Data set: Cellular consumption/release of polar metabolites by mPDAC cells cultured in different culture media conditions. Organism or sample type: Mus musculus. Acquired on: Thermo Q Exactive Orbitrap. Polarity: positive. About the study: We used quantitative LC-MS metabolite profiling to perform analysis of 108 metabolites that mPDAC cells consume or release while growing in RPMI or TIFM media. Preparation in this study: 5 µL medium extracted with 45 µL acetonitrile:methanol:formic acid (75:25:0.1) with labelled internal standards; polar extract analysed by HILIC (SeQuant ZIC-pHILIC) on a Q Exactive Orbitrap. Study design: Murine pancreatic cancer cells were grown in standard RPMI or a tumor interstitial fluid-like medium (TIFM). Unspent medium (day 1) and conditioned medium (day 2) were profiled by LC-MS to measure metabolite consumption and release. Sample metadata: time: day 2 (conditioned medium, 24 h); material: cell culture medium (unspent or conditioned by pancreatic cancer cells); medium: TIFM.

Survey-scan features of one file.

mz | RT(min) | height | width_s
161.097 | 13.01 | 1.3e5 | 78
270.205 | 13.01 | 1.1e5 | 10
120.084 | 13.01 | 9.8e4 | 11
200.165 | 13.01 | 9.7e4 | 121
182.078 | 13.01 | 9.3e4 | 16
331.134 | 13.01 | 7.6e4 | 14
680.480 | 13.01 | 6.1e4 | 11
166.087 | 13.01 | 5.8e4 | 14
395.817 | 13.01 | 5.0e4 | 12
216.328 | 13.01 | 4.2e4 | 32
162.562 | 13.01 | 4.1e4 | 23
115.618 | 13.01 | 4.0e4 | 14
320.608 | 13.01 | 3.9e4 | 7
133.103 | 13.03 | 7.4e5 | 23
177.062 | 13.03 | 3.6e5 | 17
237.197 | 13.03 | 3.6e5 | 331
138.120 | 13.03 | 1.7e5 | 19
165.114 | 13.03 | 1.6e5 | 210
133.117 | 13.03 | 1.3e5 | 13
135.587 | 13.03 | 1.1e5 | 13
198.113 | 13.03 | 9.2e4 | 46
201.160 | 13.03 | 7.9e4 | 114
201.088 | 13.03 | 6.7e4 | 24
188.446 | 13.03 | 6.3e4 | 34
199.108 | 13.03 | 6.0e4 | 37
180.102 | 13.03 | 5.9e4 | 67
309.152 | 13.03 | 5.4e4 | 12
384.584 | 13.03 | 5.4e4 | 16
416.216 | 13.03 | 4.9e4 | 41
355.041 | 13.03 | 4.7e4 | 10
168.776 | 13.03 | 4.5e4 | 22
116.084 | 13.03 | 4.5e4 | 11
71.069 | 13.03 | 4.5e4 | 22
232.649 | 13.03 | 4.0e4 | 41
133.115 | 13.05 | 2.1e5 | 12
133.106 | 13.05 | 1.9e5 | 20
279.160 | 13.05 | 8.6e4 | 59
240.171 | 13.05 | 8.4e4 | 65
138.099 | 13.05 | 7.1e4 | 22
275.039 | 13.05 | 6.1e4 | 17
159.560 | 13.05 | 6.0e4 | 30
387.311 | 13.05 | 5.0e4 | 18
138.132 | 13.05 | 4.9e4 | 11
250.889 | 13.05 | 4.5e4 | 36
668.249 | 13.05 | 4.3e4 | 10
301.949 | 13.05 | 4.1e4 | 14
104.427 | 13.05 | 3.9e4 | 14
411.561 | 13.05 | 3.9e4 | 20
133.110 | 13.07 | 2.1e5 | 19
74.079 | 13.07 | 1.9e5 | 24
138.109 | 13.07 | 1.8e5 | 23
140.119 | 13.07 | 1.3e5 | 22
159.113 | 13.07 | 6.4e4 | 123
158.118 | 13.07 | 5.8e4 | 16
586.857 | 13.07 | 5.2e4 | 18
97.076 | 13.07 | 4.5e4 | 32
131.082 | 13.07 | 4.2e4 | 140
141.066 | 13.07 | 4.1e4 | 40
152.048 | 13.09 | 3.9e5 | 340
169.134 | 13.09 | 2.8e5 | 325
158.154 | 13.09 | 2.2e5 | 223
424.005 | 13.09 | 1.3e5 | 12
133.121 | 13.09 | 1.1e5 | 16
212.106 | 13.09 | 9.1e4 | 10
224.129 | 13.09 | 9.0e4 | 16
553.809 | 13.09 | 8.1e4 | 8
160.181 | 13.09 | 7.8e4 | 12
225.124 | 13.09 | 6.1e4 | 71
523.459 | 13.09 | 6.0e4 | 20
74.024 | 13.09 | 5.0e4 | 20
440.386 | 13.09 | 4.9e4 | 34
256.176 | 13.09 | 4.8e4 | 26
145.986 | 13.09 | 4.8e4 | 82
135.098 | 13.09 | 4.7e4 | 10
278.203 | 13.09 | 4.6e4 | 8
526.433 | 13.09 | 4.4e4 | 12
183.113 | 13.09 | 4.0e4 | 46
182.118 | 13.09 | 4.0e4 | 24
133.083 | 13.11 | 2.7e5 | 20
212.140 | 13.11 | 1.9e5 | 241
433.242 | 13.11 | 9.8e4 | 12
118.075 | 13.11 | 5.5e4 | 22
283.026 | 13.11 | 4.5e4 | 7
119.082 | 13.11 | 4.3e4 | 30
117.068 | 13.11 | 4.1e4 | 8
167.118 | 13.11 | 3.9e4 | 11
506.434 | 13.11 | 3.9e4 | 17
290.270 | 13.13 | 1.5e5 | 216
159.503 | 13.13 | 1.0e5 | 20
865.325 | 13.13 | 6.0e4 | 11
297.021 | 13.13 | 5.7e4 | 12
278.249 | 13.13 | 5.4e4 | 31
155.118 | 13.13 | 5.1e4 | 13
211.170 | 13.13 | 4.9e4 | 52
221.018 | 13.13 | 4.1e4 | 8
186.150 | 13.13 | 3.9e4 | 7
136.049 | 13.13 | 3.8e4 | 23
298.220 | 13.15 | 1.9e5 | 22
142.948 | 13.15 | 1.3e5 | 68
185.093 | 13.15 | 1.2e5 | 110
